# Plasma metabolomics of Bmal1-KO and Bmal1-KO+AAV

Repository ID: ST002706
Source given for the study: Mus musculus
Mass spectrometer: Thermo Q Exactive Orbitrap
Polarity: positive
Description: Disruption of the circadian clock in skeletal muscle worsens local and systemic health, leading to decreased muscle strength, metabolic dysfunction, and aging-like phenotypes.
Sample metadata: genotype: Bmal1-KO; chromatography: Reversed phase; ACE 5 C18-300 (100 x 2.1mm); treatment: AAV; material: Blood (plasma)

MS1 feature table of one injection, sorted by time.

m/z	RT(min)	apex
224.110	6.75	3.1e5
219.098	6.76	1.3e5
137.046	6.77	2.3e5
437.174	6.77	1.8e5
166.072	6.77	1.5e5
298.114	6.78	4.0e5
320.095	6.78	3.9e5
168.065	6.78	3.3e5
336.069	6.78	2.1e5
344.097	6.78	1.4e5
250.093	6.79	7.9e5
340.102	6.79	1.9e5
170.063	6.80	1.7e5
106.065	6.80	9.1e5
151.061	6.81	2.4e5
305.085	6.81	2.3e5
367.149	6.81	1.7e5
321.059	6.81	1.5e5
283.103	6.81	1.2e5
122.547	6.82	1.5e5
100.112	6.82	1.3e5
146.117	6.83	6.9e5
227.102	6.83	3.5e5
240.101	6.85	5.2e5
217.154	6.85	1.7e5
124.087	6.85	1.4e5
247.166	6.86	3.6e5
254.159	6.86	1.5e5
160.096	6.86	1.5e5
231.083	6.87	1.7e5
98.512	6.87	9.7e5
256.128	6.90	8.3e5
189.123	6.90	1.2e5
237.086	6.90	1.5e5
269.112	6.91	1.7e5
154.061	6.92	3.7e5
286.102	6.92	2.4e5
308.084	6.92	1.3e5
171.065	6.92	2.6e5
115.075	6.94	9.5e5
135.101	6.94	3.4e5
157.083	6.94	3.3e5
177.102	6.95	1.0e6
210.112	6.97	1.4e5
154.050	6.98	9.0e5
224.110	6.99	2.6e5
122.547	6.99	1.8e5
221.091	6.99	3.7e5
171.076	6.99	1.6e5
195.076	7.00	3.2e5
120.044	7.00	2.4e5
187.144	7.03	2.8e5
203.052	7.04	7.2e5
104.107	7.04	2.4e5
219.026	7.07	2.2e5
185.128	7.08	3.4e5
203.052	7.08	7.7e5
132.102	7.08	3.0e5
183.100	7.09	1.9e5
311.123	7.10	9.2e5
217.081	7.10	1.4e5
130.065	7.11	2.1e5
359.191	7.11	2.2e5
178.122	7.12	5.4e5
195.112	7.13	3.2e5
122.547	7.15	2.9e5
83.050	7.16	1.9e5
158.081	7.16	7.0e5
182.078	7.16	5.3e5
180.062	7.16	1.7e5
85.065	7.17	1.9e5
171.112	7.17	1.9e5
76.040	7.17	3.3e5
158.517	7.19	2.1e5
241.024	7.19	1.1e6
173.037	7.19	2.8e5
143.106	7.19	3.3e5
111.044	7.19	2.2e5
203.052	7.20	5.7e5
171.149	7.20	2.3e5
217.082	7.20	2.2e5
129.054	7.20	2.0e5
256.999	7.20	1.7e5
277.104	7.20	1.3e5
284.206	7.20	1.1e6
261.130	7.20	1.1e6
256.175	7.21	3.5e5
136.073	7.22	3.8e5
72.081	7.28	1.5e5
172.096	7.29	3.4e5
194.078	7.29	1.6e5
217.154	7.29	1.5e5
166.086	7.32	5.1e5
231.170	7.32	3.3e5
218.969	7.32	2.6e5
381.078	7.32	1.2e5
255.133	7.33	5.1e5
237.123	7.33	4.2e5
376.123	7.33	2.5e5
165.054	7.33	2.2e5
